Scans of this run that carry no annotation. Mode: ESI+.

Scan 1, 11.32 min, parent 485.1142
mz=110.1052 int=16
mz=175.0870 int=15
mz=304.8722 int=15
mz=323.8967 int=14
mz=348.0078 int=16
mz=348.7802 int=12
mz=354.2055 int=14
mz=365.0975 int=13
mz=373.0191 int=14
mz=397.4606 int=17
mz=443.1525 int=18
mz=445.3435 int=12
mz=460.8631 int=13
mz=467.3498 int=14
mz=468.0858 int=14
mz=475.0957 int=13
mz=482.3631 int=14
mz=485.1148 int=100

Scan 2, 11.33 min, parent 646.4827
mz=177.1656 int=11
mz=273.1752 int=10
mz=297.2445 int=8
mz=322.2119 int=10
mz=327.2273 int=10
mz=327.3010 int=10
mz=350.2550 int=15
mz=377.1161 int=9
mz=393.8860 int=8
mz=393.9215 int=11
mz=451.3553 int=9
mz=540.9042 int=8
mz=564.1194 int=9
mz=574.7380 int=11
mz=588.1747 int=8
mz=591.2000 int=13
mz=626.4739 int=9
mz=644.0092 int=100

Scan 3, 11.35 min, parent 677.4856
mz=124.9992 int=9
mz=125.1371 int=9
mz=225.1309 int=8
mz=319.2323 int=8
mz=334.7453 int=8
mz=341.1367 int=9
mz=371.2492 int=8
mz=371.8784 int=9
mz=382.4371 int=9
mz=435.2448 int=9
mz=449.2311 int=10
mz=472.2197 int=8
mz=497.8268 int=10
mz=588.7250 int=9
mz=616.0619 int=8
mz=635.1610 int=9
mz=675.5522 int=9
mz=677.4799 int=100

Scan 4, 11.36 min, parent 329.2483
mz=135.1199 int=9
mz=145.0107 int=14
mz=151.8671 int=10
mz=173.1357 int=10
mz=227.8686 int=10
mz=249.2321 int=8
mz=261.1241 int=9
mz=268.2995 int=8
mz=286.3090 int=10
mz=298.9385 int=10
mz=304.1812 int=11
mz=304.2922 int=9
mz=308.1998 int=9
mz=310.1805 int=12
mz=310.6854 int=10
mz=312.1394 int=13
mz=327.2249 int=28
mz=329.2453 int=100

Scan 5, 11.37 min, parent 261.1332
mz=105.0381 int=13
mz=143.9940 int=6
mz=145.1042 int=10
mz=183.1059 int=14
mz=189.1578 int=10
mz=200.9299 int=13
mz=202.0854 int=8
mz=203.1398 int=17
mz=209.1280 int=13
mz=209.1539 int=5
mz=216.9326 int=9
mz=221.1889 int=12
mz=222.1815 int=24
mz=227.0162 int=17
mz=259.1439 int=15
mz=259.2048 int=14
mz=261.1292 int=100

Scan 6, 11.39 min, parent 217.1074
mz=129.0725 int=10
mz=142.0234 int=11
mz=158.9601 int=10
mz=171.1072 int=13
mz=174.9949 int=8
mz=192.8792 int=6
mz=196.0931 int=11
mz=213.0836 int=11
mz=213.1533 int=11
mz=217.1044 int=100

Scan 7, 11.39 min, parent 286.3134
mz=123.1214 int=17
mz=137.1284 int=10
mz=142.0757 int=9
mz=147.0791 int=10
mz=147.1129 int=9
mz=163.1450 int=9
mz=173.0809 int=10
mz=175.1490 int=11
mz=185.1245 int=11
mz=189.1715 int=8
mz=197.1003 int=11
mz=201.1714 int=7
mz=215.8845 int=11
mz=226.2222 int=7
mz=227.1751 int=11
mz=233.9043 int=9
mz=284.2065 int=12
mz=286.3104 int=100

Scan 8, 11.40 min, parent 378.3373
mz=123.0665 int=11
mz=136.9327 int=11
mz=164.1021 int=11
mz=178.9582 int=12
mz=180.9177 int=11
mz=206.1599 int=13
mz=221.1681 int=11
mz=237.1142 int=13
mz=320.1398 int=12
mz=329.9166 int=10
mz=334.9639 int=15
mz=337.7488 int=12
mz=339.1987 int=24
mz=349.1709 int=10
mz=351.0551 int=14
mz=355.2326 int=12
mz=369.0172 int=15
mz=378.3322 int=100

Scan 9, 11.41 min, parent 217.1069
mz=115.9443 int=8
mz=128.9527 int=7
mz=145.1065 int=9
mz=149.0478 int=11
mz=159.0755 int=9
mz=174.9870 int=9
mz=176.9696 int=8
mz=192.9992 int=7
mz=197.9815 int=8
mz=203.1363 int=8
mz=217.1051 int=100

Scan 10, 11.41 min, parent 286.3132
mz=97.1005 int=87
mz=133.0986 int=89
mz=147.1165 int=79
mz=157.1037 int=87
mz=173.0914 int=93
mz=182.1110 int=74
mz=188.1518 int=75
mz=189.1276 int=72
mz=199.1509 int=75
mz=201.1302 int=69
mz=212.9615 int=69
mz=223.2061 int=94
mz=227.1840 int=85
mz=228.1840 int=94
mz=258.1900 int=90
mz=267.2084 int=72
mz=284.1477 int=96
mz=284.2151 int=100

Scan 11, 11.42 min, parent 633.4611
mz=194.9355 int=75
mz=288.2383 int=61
mz=304.2296 int=69
mz=326.8510 int=89
mz=327.2242 int=78
mz=329.2530 int=79
mz=365.1376 int=72
mz=381.9197 int=73
mz=447.9118 int=86
mz=479.3475 int=93
mz=517.3525 int=75
mz=554.1008 int=70
mz=568.9937 int=69
mz=575.1627 int=62
mz=579.1693 int=80
mz=585.2823 int=62
mz=587.3882 int=75
mz=631.2249 int=100

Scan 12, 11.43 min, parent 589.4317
mz=170.1508 int=9
mz=184.0740 int=8
mz=195.1162 int=9
mz=221.1741 int=9
mz=290.9342 int=9
mz=327.9531 int=9
mz=342.9071 int=8
mz=366.9213 int=8
mz=404.2703 int=9
mz=414.1535 int=10
mz=425.8054 int=8
mz=467.3112 int=8
mz=472.2761 int=9
mz=504.8586 int=9
mz=530.2194 int=8
mz=530.6732 int=8
mz=587.3408 int=8
mz=589.4277 int=100

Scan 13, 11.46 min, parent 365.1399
mz=168.9714 int=49
mz=184.0694 int=66
mz=201.1162 int=55
mz=224.9787 int=50
mz=235.1173 int=46
mz=238.1911 int=65
mz=259.9165 int=72
mz=270.9333 int=44
mz=271.0775 int=45
mz=277.0701 int=41
mz=319.0084 int=57
mz=319.9511 int=50
mz=323.2023 int=65
mz=325.2108 int=100
mz=326.1320 int=69
mz=339.2170 int=51
mz=342.8960 int=44
mz=353.0566 int=52

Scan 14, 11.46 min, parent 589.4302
mz=175.0818 int=15
mz=214.9090 int=12
mz=264.2596 int=12
mz=286.1844 int=10
mz=293.0835 int=13
mz=393.2188 int=11
mz=406.8633 int=12
mz=507.3613 int=11
mz=523.8961 int=11
mz=530.3523 int=13
mz=531.9393 int=11
mz=534.8533 int=10
mz=541.7331 int=11
mz=552.7994 int=12
mz=558.8285 int=12
mz=566.1113 int=14
mz=586.6536 int=11
mz=589.4268 int=100

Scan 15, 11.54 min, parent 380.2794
mz=95.0310 int=11
mz=164.1060 int=12
mz=171.0682 int=12
mz=193.1442 int=27
mz=208.1296 int=16
mz=210.9942 int=13
mz=222.1443 int=64
mz=223.1482 int=11
mz=236.1652 int=13
mz=266.1328 int=16
mz=293.1769 int=44
mz=294.1748 int=18
mz=295.1910 int=12
mz=311.1880 int=100
mz=329.1999 int=26
mz=361.0174 int=12
mz=362.0467 int=12
mz=365.2345 int=14

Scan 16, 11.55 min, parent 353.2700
mz=107.0836 int=7
mz=131.0859 int=7
mz=145.0107 int=7
mz=156.9816 int=7
mz=164.9164 int=7
mz=184.0729 int=17
mz=201.0231 int=7
mz=213.1708 int=7
mz=226.1834 int=7
mz=265.2732 int=12
mz=271.2381 int=7
mz=295.2032 int=8
mz=322.7195 int=8
mz=324.0186 int=8
mz=331.2011 int=8
mz=335.2227 int=7
mz=336.2327 int=7
mz=353.2648 int=100

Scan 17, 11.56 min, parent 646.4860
mz=125.1305 int=14
mz=153.1232 int=13
mz=271.2250 int=13
mz=286.1239 int=14
mz=297.2430 int=26
mz=305.1434 int=21
mz=312.2871 int=16
mz=325.2605 int=17
mz=370.9235 int=12
mz=378.2696 int=13
mz=440.9768 int=13
mz=505.4568 int=26
mz=506.4472 int=20
mz=564.3040 int=15
mz=579.2701 int=13
mz=590.3972 int=14
mz=622.0437 int=13
mz=644.0091 int=100

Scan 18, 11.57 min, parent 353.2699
mz=95.0834 int=7
mz=125.1394 int=8
mz=146.9946 int=7
mz=196.1489 int=8
mz=207.1039 int=6
mz=250.9222 int=6
mz=262.2608 int=6
mz=269.1444 int=7
mz=285.2896 int=8
mz=293.1833 int=12
mz=295.2510 int=7
mz=295.2818 int=12
mz=331.2971 int=8
mz=337.2881 int=7
mz=344.2166 int=8
mz=349.3160 int=8
mz=351.3461 int=7
mz=353.2664 int=100

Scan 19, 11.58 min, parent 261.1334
mz=107.0548 int=11
mz=110.9778 int=9
mz=112.9911 int=13
mz=140.9014 int=10
mz=179.9954 int=9
mz=185.1448 int=7
mz=188.9225 int=10
mz=203.8717 int=15
mz=204.0706 int=10
mz=218.1126 int=11
mz=221.1514 int=12
mz=221.8939 int=6
mz=236.8875 int=6
mz=251.0987 int=11
mz=259.1151 int=11
mz=259.2060 int=10
mz=259.2945 int=7
mz=261.1301 int=100

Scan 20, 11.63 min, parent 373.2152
mz=95.0852 int=6
mz=105.0035 int=6
mz=110.1011 int=6
mz=117.0011 int=6
mz=124.1197 int=6
mz=131.9600 int=6
mz=184.0713 int=6
mz=213.9590 int=7
mz=246.1564 int=6
mz=253.0673 int=6
mz=260.0739 int=6
mz=266.9419 int=6
mz=329.2541 int=6
mz=331.2570 int=8
mz=338.0028 int=7
mz=338.9862 int=6
mz=371.2569 int=7
mz=373.2099 int=100

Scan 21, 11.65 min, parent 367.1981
mz=115.9101 int=5
mz=143.0880 int=6
mz=151.0411 int=7
mz=159.1158 int=7
mz=191.0366 int=10
mz=205.0584 int=5
mz=211.1186 int=5
mz=223.0665 int=5
mz=243.1836 int=6
mz=293.1006 int=6
mz=300.6960 int=7
mz=301.2243 int=6
mz=309.2138 int=8
mz=310.2226 int=5
mz=327.2302 int=7
mz=337.1932 int=5
mz=365.1368 int=22
mz=367.1952 int=100

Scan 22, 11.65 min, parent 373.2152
mz=118.0345 int=4
mz=118.0734 int=4
mz=119.0855 int=5
mz=145.0227 int=5
mz=195.1079 int=6
mz=209.1280 int=4
mz=216.1800 int=5
mz=251.9731 int=5
mz=259.8653 int=4
mz=260.9283 int=6
mz=276.9778 int=5
mz=293.1790 int=4
mz=330.2507 int=9
mz=355.7318 int=5
mz=356.0434 int=4
mz=358.0251 int=7
mz=371.1958 int=8
mz=373.2113 int=100

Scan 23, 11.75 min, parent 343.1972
mz=105.0310 int=7
mz=114.9777 int=7
mz=124.9991 int=7
mz=145.0339 int=7
mz=151.0101 int=8
mz=153.0212 int=9
mz=163.0788 int=8
mz=184.0731 int=12
mz=211.0724 int=8
mz=221.1533 int=13
mz=224.0632 int=8
mz=245.1020 int=10
mz=249.2540 int=8
mz=250.2509 int=8
mz=258.8875 int=8
mz=290.1098 int=9
mz=341.2690 int=8
mz=343.1935 int=100

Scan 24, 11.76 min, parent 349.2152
mz=157.0987 int=2
mz=205.1523 int=4
mz=270.2295 int=3
mz=288.1570 int=3
mz=288.2417 int=2
mz=305.2363 int=3
mz=306.2545 int=3
mz=309.2190 int=27
mz=310.2189 int=16
mz=311.2293 int=3
mz=316.9784 int=4
mz=324.1940 int=3
mz=325.2232 int=3
mz=327.2276 int=10
mz=328.9232 int=2
mz=329.2596 int=3
mz=347.2191 int=3
mz=349.2113 int=100

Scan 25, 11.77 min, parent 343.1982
mz=105.0728 int=5
mz=112.9890 int=4
mz=121.0984 int=11
mz=137.0514 int=5
mz=149.0964 int=4
mz=163.0739 int=10
mz=184.0737 int=16
mz=185.1285 int=6
mz=193.0548 int=8
mz=207.0724 int=6
mz=247.1221 int=4
mz=250.2479 int=6
mz=269.2227 int=4
mz=301.0445 int=4
mz=305.2449 int=9
mz=306.2428 int=4
mz=335.2298 int=5
mz=343.1935 int=100

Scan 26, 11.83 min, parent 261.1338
mz=105.0666 int=6
mz=109.1030 int=7
mz=130.9901 int=5
mz=158.1080 int=5
mz=173.1306 int=8
mz=180.9497 int=4
mz=189.0072 int=5
mz=203.1363 int=5
mz=204.1416 int=5
mz=204.9471 int=8
mz=207.1293 int=14
mz=209.0444 int=7
mz=219.2102 int=5
mz=243.2441 int=9
mz=245.2241 int=6
mz=259.1694 int=7
mz=259.2834 int=10
mz=261.1300 int=100

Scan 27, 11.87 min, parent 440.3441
mz=97.0993 int=6
mz=153.1270 int=8
mz=167.1395 int=5
mz=171.0247 int=6
mz=175.1501 int=6
mz=185.1592 int=5
mz=189.1631 int=9
mz=203.8544 int=8
mz=207.1745 int=8
mz=263.2354 int=6
mz=281.2398 int=6
mz=293.0389 int=6
mz=319.1939 int=100
mz=320.1995 int=14
mz=337.2042 int=99
mz=338.2079 int=34
mz=355.2108 int=21
mz=438.4972 int=13

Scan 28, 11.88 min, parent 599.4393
mz=319.1938 int=45
mz=320.1961 int=10
mz=321.1936 int=2
mz=321.2309 int=6
mz=325.2087 int=3
mz=337.2050 int=100
mz=337.3601 int=2
mz=338.2071 int=21
mz=340.2037 int=3
mz=341.1997 int=3
mz=355.2160 int=9
mz=438.7478 int=2
mz=583.4429 int=2
mz=599.4304 int=7

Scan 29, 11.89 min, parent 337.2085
mz=147.0211 int=56
mz=151.0077 int=43
mz=155.0146 int=41
mz=181.0515 int=48
mz=185.0082 int=69
mz=189.1590 int=43
mz=215.0138 int=41
mz=222.0184 int=41
mz=225.0194 int=44
mz=226.2222 int=41
mz=235.1966 int=42
mz=239.0672 int=48
mz=248.9055 int=42
mz=266.1458 int=59
mz=279.1946 int=41
mz=309.1194 int=48
mz=319.1966 int=100
mz=319.3106 int=43

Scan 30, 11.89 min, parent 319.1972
mz=95.0853 int=27
mz=97.1065 int=24
mz=97.9673 int=24
mz=101.0624 int=22
mz=109.0995 int=21
mz=119.0850 int=22
mz=123.0841 int=23
mz=135.0482 int=23
mz=137.0235 int=21
mz=151.1080 int=24
mz=163.1551 int=22
mz=169.1086 int=21
mz=178.1126 int=26
mz=245.2232 int=35
mz=263.2350 int=31
mz=301.8704 int=21
mz=317.1911 int=29
mz=319.1925 int=100

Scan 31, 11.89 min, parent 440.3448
mz=125.1372 int=12
mz=149.1353 int=11
mz=167.1418 int=11
mz=178.1073 int=12
mz=181.1560 int=19
mz=193.1557 int=18
mz=245.2235 int=18
mz=276.1073 int=16
mz=279.2179 int=18
mz=311.0573 int=11
mz=319.1929 int=70
mz=337.2043 int=100
mz=338.2074 int=18
mz=355.2084 int=13
mz=376.1691 int=11
mz=382.3127 int=14
mz=384.2062 int=23
mz=438.5080 int=39

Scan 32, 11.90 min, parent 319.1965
mz=105.0667 int=23
mz=110.9757 int=43
mz=119.0833 int=26
mz=128.9844 int=50
mz=137.0305 int=26
mz=143.0023 int=25
mz=155.1071 int=30
mz=164.1557 int=24
mz=176.1474 int=26
mz=185.0446 int=27
mz=211.0636 int=24
mz=219.2044 int=24
mz=230.9855 int=24
mz=245.2334 int=27
mz=257.1111 int=24
mz=261.1212 int=25
mz=303.2171 int=29
mz=319.1951 int=100

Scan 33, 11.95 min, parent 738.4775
mz=164.0028 int=12
mz=184.0709 int=25
mz=319.1857 int=14
mz=328.9306 int=12
mz=347.3327 int=13
mz=396.9056 int=13
mz=407.1124 int=12
mz=485.2963 int=18
mz=511.2240 int=13
mz=602.0062 int=13
mz=621.4037 int=13
mz=647.4889 int=17
mz=659.4645 int=12
mz=734.5742 int=28
mz=735.5884 int=15
mz=736.3853 int=12
mz=736.4780 int=15
mz=738.4731 int=100

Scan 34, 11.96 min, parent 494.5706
mz=91.0575 int=49
mz=125.0927 int=51
mz=134.9997 int=44
mz=175.1477 int=59
mz=183.0844 int=61
mz=185.1855 int=65
mz=203.1450 int=58
mz=226.0458 int=40
mz=242.2831 int=55
mz=268.9095 int=49
mz=289.9440 int=56
mz=369.2085 int=49
mz=411.2024 int=48
mz=436.2463 int=49
mz=438.1980 int=100
mz=439.1024 int=57
mz=452.2820 int=41
mz=456.2820 int=51

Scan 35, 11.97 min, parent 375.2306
mz=123.1195 int=4
mz=177.1604 int=4
mz=180.9793 int=3
mz=202.0034 int=3
mz=243.1743 int=3
mz=251.0421 int=3
mz=278.1847 int=4
mz=296.1785 int=3
mz=305.1539 int=4
mz=318.1915 int=3
mz=325.2091 int=3
mz=332.2633 int=3
mz=334.1632 int=3
mz=352.2234 int=4
mz=364.7593 int=3
mz=373.1918 int=3
mz=373.2769 int=4
mz=375.2266 int=100

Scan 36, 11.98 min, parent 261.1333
mz=109.0989 int=11
mz=111.0785 int=9
mz=121.1029 int=10
mz=123.1173 int=11
mz=129.0681 int=10
mz=137.0305 int=10
mz=150.0725 int=5
mz=178.1684 int=8
mz=182.1593 int=11
mz=211.1475 int=8
mz=215.0608 int=7
mz=245.2213 int=19
mz=247.1348 int=8
mz=259.0863 int=9
mz=259.1151 int=10
mz=259.2062 int=8
mz=261.1304 int=100

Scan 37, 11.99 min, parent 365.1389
mz=133.1010 int=15
mz=149.1354 int=12
mz=181.0543 int=12
mz=184.0740 int=14
mz=224.1736 int=13
mz=233.0771 int=14
mz=264.2661 int=13
mz=265.1080 int=12
mz=295.1246 int=14
mz=303.2552 int=13
mz=308.2104 int=13
mz=309.2136 int=18
mz=319.1918 int=14
mz=337.1998 int=15
mz=343.7407 int=27
mz=349.1599 int=12
mz=357.2250 int=14
mz=365.1353 int=100

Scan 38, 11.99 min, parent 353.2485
mz=107.0877 int=5
mz=109.0968 int=5
mz=146.9947 int=6
mz=184.0698 int=8
mz=213.1592 int=5
mz=220.1040 int=6
mz=225.1878 int=6
mz=263.7132 int=5
mz=266.2693 int=5
mz=275.0727 int=5
mz=295.2784 int=5
mz=300.2028 int=5
mz=310.2174 int=12
mz=331.2059 int=6
mz=331.2990 int=5
mz=335.2956 int=5
mz=344.7930 int=5
mz=353.2452 int=100

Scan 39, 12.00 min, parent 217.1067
mz=90.9151 int=7
mz=118.0821 int=4
mz=128.0616 int=6
mz=141.0314 int=7
mz=147.1153 int=9
mz=156.8869 int=6
mz=164.0566 int=8
mz=176.0972 int=13
mz=180.0916 int=7
mz=181.0463 int=6
mz=191.1255 int=8
mz=209.0072 int=8
mz=213.1476 int=7
mz=213.2028 int=4
mz=215.1307 int=7
mz=217.1053 int=100

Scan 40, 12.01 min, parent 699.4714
mz=107.9669 int=13
mz=135.1176 int=14
mz=171.9988 int=14
mz=184.0754 int=19
mz=259.0543 int=15
mz=369.2102 int=100
mz=370.2147 int=33
mz=371.2111 int=13
mz=373.2307 int=12
mz=387.2394 int=13
mz=388.2269 int=19
mz=426.2328 int=12
mz=491.2903 int=13
mz=561.5277 int=13
mz=582.3687 int=15
mz=695.4460 int=17
mz=695.4540 int=22
mz=695.9346 int=13

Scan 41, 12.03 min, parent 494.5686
mz=139.0039 int=8
mz=200.1410 int=9
mz=236.9245 int=7
mz=242.2815 int=7
mz=283.1091 int=9
mz=321.2164 int=8
mz=339.9875 int=10
mz=350.8840 int=9
mz=381.3331 int=8
mz=384.1793 int=8
mz=437.1865 int=8
mz=441.2154 int=7
mz=455.3305 int=9
mz=471.2910 int=8
mz=491.2862 int=8
mz=492.3145 int=8
mz=492.4136 int=7
mz=494.5658 int=100

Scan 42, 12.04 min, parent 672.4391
mz=91.0575 int=2
mz=97.1026 int=2
mz=147.1154 int=2
mz=178.0622 int=2
mz=232.1273 int=2
mz=297.2344 int=2
mz=325.2729 int=5
mz=325.3779 int=2
mz=347.2882 int=2
mz=348.2244 int=3
mz=362.9259 int=2
mz=456.4224 int=2
mz=496.8420 int=2
mz=529.3769 int=2
mz=531.4763 int=3
mz=622.1382 int=2
mz=661.4491 int=3
mz=672.4334 int=100

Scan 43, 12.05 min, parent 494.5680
mz=199.1455 int=62
mz=210.9710 int=100
mz=226.9563 int=49
mz=243.9229 int=46
mz=284.2990 int=51
mz=343.8661 int=78
mz=353.2551 int=68
mz=380.0089 int=62
mz=382.9592 int=60
mz=407.2249 int=74
mz=417.3148 int=51
mz=428.2402 int=47
mz=452.2102 int=61
mz=454.1335 int=47
mz=458.2226 int=47
mz=466.9974 int=69
mz=485.8183 int=69
mz=492.8090 int=48

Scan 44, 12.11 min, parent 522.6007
mz=194.0613 int=8
mz=206.0970 int=10
mz=226.1445 int=7
mz=268.2995 int=7
mz=270.3194 int=7
mz=271.3168 int=8
mz=316.8687 int=9
mz=324.9399 int=8
mz=371.7481 int=8
mz=381.3289 int=9
mz=442.3152 int=9
mz=449.2356 int=8
mz=459.1559 int=9
mz=475.1913 int=7
mz=495.3879 int=7
mz=519.3373 int=7
mz=520.5829 int=8
mz=522.5979 int=100

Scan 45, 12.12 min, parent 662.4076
mz=246.1970 int=7
mz=257.1806 int=9
mz=278.0984 int=7
mz=305.2234 int=9
mz=326.2255 int=8
mz=329.2519 int=8
mz=354.3405 int=9
mz=376.3141 int=14
mz=442.3528 int=8
mz=608.5179 int=8
mz=628.2038 int=9
mz=628.3185 int=9
mz=628.4084 int=100
mz=628.9092 int=65
mz=629.4144 int=16
mz=629.9028 int=28
mz=639.4117 int=8
mz=659.9850 int=32

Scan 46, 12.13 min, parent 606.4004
mz=105.0708 int=3
mz=133.0854 int=8
mz=199.1257 int=4
mz=205.1410 int=3
mz=221.1386 int=2
mz=303.1338 int=2
mz=359.8763 int=3
mz=403.2306 int=4
mz=405.1695 int=3
mz=407.7430 int=2
mz=437.3567 int=2
mz=481.3934 int=3
mz=495.3036 int=3
mz=522.0620 int=3
mz=551.5555 int=3
mz=603.3887 int=2
mz=603.9163 int=3
mz=606.3939 int=100

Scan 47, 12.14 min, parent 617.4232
mz=136.0654 int=56
mz=144.0752 int=51
mz=177.1100 int=41
mz=298.1640 int=45
mz=309.2139 int=66
mz=323.1951 int=38
mz=333.2506 int=51
mz=333.9340 int=38
mz=342.1888 int=51
mz=372.0358 int=40
mz=393.9648 int=40
mz=416.8634 int=51
mz=477.9864 int=45
mz=505.8025 int=49
mz=535.8894 int=41
mz=540.0081 int=100
mz=547.9392 int=39
mz=557.1703 int=64

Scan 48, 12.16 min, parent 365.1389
mz=128.0706 int=16
mz=148.1187 int=14
mz=161.1354 int=9
mz=185.0744 int=9
mz=262.2580 int=8
mz=264.2661 int=9
mz=298.9316 int=11
mz=309.2184 int=15
mz=314.9197 int=10
mz=319.1827 int=8
mz=321.2553 int=10
mz=323.2417 int=11
mz=325.1731 int=9
mz=327.2196 int=16
mz=327.2579 int=9
mz=349.1784 int=8
mz=363.2784 int=17
mz=365.1369 int=100

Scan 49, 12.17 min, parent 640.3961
mz=111.1141 int=9
mz=137.1307 int=11
mz=207.0524 int=10
mz=221.1327 int=9
mz=252.8710 int=9
mz=282.2824 int=11
mz=283.2703 int=10
mz=311.2912 int=13
mz=330.1444 int=11
mz=410.8109 int=9
mz=533.2805 int=11
mz=606.3994 int=100
mz=606.8963 int=64
mz=606.9430 int=13
mz=607.3953 int=16
mz=610.5225 int=10
mz=614.2950 int=9
mz=637.8625 int=11

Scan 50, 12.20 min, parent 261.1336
mz=110.9715 int=9
mz=116.9645 int=10
mz=118.9205 int=10
mz=149.1354 int=7
mz=153.0124 int=10
mz=161.1329 int=8
mz=165.0878 int=9
mz=171.1776 int=8
mz=173.1360 int=9
mz=185.1286 int=10
mz=203.1364 int=21
mz=210.8988 int=10
mz=230.7406 int=11
mz=239.1012 int=8
mz=245.1097 int=11
mz=259.1504 int=8
mz=259.2817 int=10
mz=261.1307 int=100

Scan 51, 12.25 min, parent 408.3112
mz=124.0354 int=8
mz=164.1022 int=9
mz=178.1172 int=11
mz=192.1340 int=7
mz=206.1519 int=12
mz=220.1691 int=10
mz=221.1744 int=62
mz=222.1784 int=13
mz=236.1640 int=22
mz=248.2002 int=6
mz=250.1773 int=100
mz=251.1810 int=12
mz=266.1706 int=25
mz=278.2132 int=14
mz=294.2018 int=11
mz=362.2957 int=13
mz=406.2910 int=26
mz=408.3055 int=6

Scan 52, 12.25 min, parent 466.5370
mz=161.0950 int=9
mz=183.1167 int=9
mz=213.0836 int=8
mz=217.1027 int=12
mz=242.2874 int=12
mz=250.1693 int=10
mz=251.1807 int=9
mz=262.9251 int=13
mz=280.8664 int=15
mz=317.2088 int=7
mz=333.1452 int=7
mz=365.2231 int=13
mz=368.3522 int=7
mz=427.3056 int=8
mz=448.3374 int=7
mz=463.2716 int=10
mz=464.3174 int=7
mz=466.5323 int=100

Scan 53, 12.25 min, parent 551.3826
mz=117.0872 int=76
mz=129.9944 int=76
mz=164.9215 int=86
mz=232.1362 int=73
mz=239.0919 int=73
mz=252.2732 int=77
mz=254.1448 int=86
mz=264.1755 int=78
mz=276.1519 int=73
mz=300.2302 int=70
mz=344.7441 int=92
mz=366.2643 int=82
mz=367.8597 int=76
mz=392.6547 int=95
mz=439.2399 int=100
mz=516.3438 int=68
mz=541.1682 int=99
mz=549.8696 int=85

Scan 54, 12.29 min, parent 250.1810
mz=149.1232 int=12
mz=159.8798 int=8
mz=173.1281 int=6
mz=184.0956 int=9
mz=192.9401 int=9
mz=196.9106 int=7
mz=203.0655 int=9
mz=208.1104 int=9
mz=248.1619 int=9
mz=250.1777 int=100

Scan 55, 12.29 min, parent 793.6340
mz=150.0893 int=4
mz=164.1028 int=4
mz=178.1188 int=7
mz=192.1361 int=6
mz=206.1503 int=10
mz=221.1757 int=33
mz=222.1810 int=10
mz=236.1613 int=13
mz=248.1619 int=4
mz=250.1780 int=45
mz=251.1820 int=11
mz=252.1848 int=4
mz=266.1729 int=22
mz=362.3027 int=6
mz=406.2919 int=6
mz=408.3088 int=100
mz=409.3109 int=23
mz=410.3145 int=4

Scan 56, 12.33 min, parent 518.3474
mz=113.1330 int=4
mz=144.0753 int=4
mz=154.1174 int=3
mz=166.0943 int=4
mz=184.8931 int=3
mz=185.1124 int=3
mz=289.1415 int=3
mz=331.2122 int=3
mz=344.2907 int=3
mz=344.7562 int=3
mz=350.1537 int=3
mz=371.7560 int=3
mz=390.2413 int=4
mz=409.1067 int=4
mz=495.3261 int=3
mz=507.8530 int=5
mz=516.3943 int=6
mz=518.3437 int=100

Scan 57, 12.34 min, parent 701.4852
mz=164.0105 int=11
mz=184.0734 int=94
mz=191.0072 int=14
mz=301.2126 int=13
mz=309.1756 int=11
mz=322.1837 int=10
mz=334.3089 int=11
mz=349.2605 int=12
mz=447.1587 int=12
mz=495.8268 int=13
mz=561.5334 int=24
mz=562.5233 int=12
mz=563.5389 int=38
mz=570.9138 int=11
mz=618.1191 int=11
mz=697.6893 int=11
mz=699.4725 int=13
mz=701.4776 int=100

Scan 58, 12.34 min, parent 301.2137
mz=107.0857 int=5
mz=123.1174 int=6
mz=133.1080 int=6
mz=138.1324 int=5
mz=162.9037 int=4
mz=169.9742 int=5
mz=213.1622 int=4
mz=240.2455 int=6
mz=241.2448 int=5
mz=245.0805 int=6
mz=257.2436 int=10
mz=258.2516 int=26
mz=259.2525 int=6
mz=276.2599 int=10
mz=277.2595 int=4
mz=290.1474 int=8
mz=299.3070 int=4
mz=301.2114 int=100

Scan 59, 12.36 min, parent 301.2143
mz=94.9457 int=6
mz=112.0791 int=7
mz=113.1244 int=7
mz=124.1174 int=6
mz=138.1347 int=6
mz=171.1359 int=6
mz=182.0840 int=7
mz=189.1605 int=7
mz=222.2290 int=7
mz=240.2357 int=14
mz=258.2504 int=74
mz=259.2529 int=10
mz=261.1404 int=7
mz=276.2612 int=15
mz=277.2601 int=13
mz=290.2727 int=7
mz=299.1588 int=8
mz=301.2101 int=100

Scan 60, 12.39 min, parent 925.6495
mz=157.8979 int=6
mz=201.9524 int=7
mz=245.1737 int=6
mz=250.1818 int=6
mz=301.2119 int=6
mz=409.3116 int=7
mz=411.3434 int=6
mz=479.4521 int=7
mz=505.4265 int=6
mz=536.5806 int=6
mz=539.4795 int=7
mz=542.3471 int=6
mz=545.3242 int=5
mz=556.5208 int=6
mz=676.5096 int=6
mz=868.7356 int=6
mz=923.2501 int=6
mz=925.6389 int=100

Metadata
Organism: Veillonella oral taxon 158
Acquired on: maXis
Material: biofilm extract
Dataset: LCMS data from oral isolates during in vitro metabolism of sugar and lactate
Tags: oral bacteria
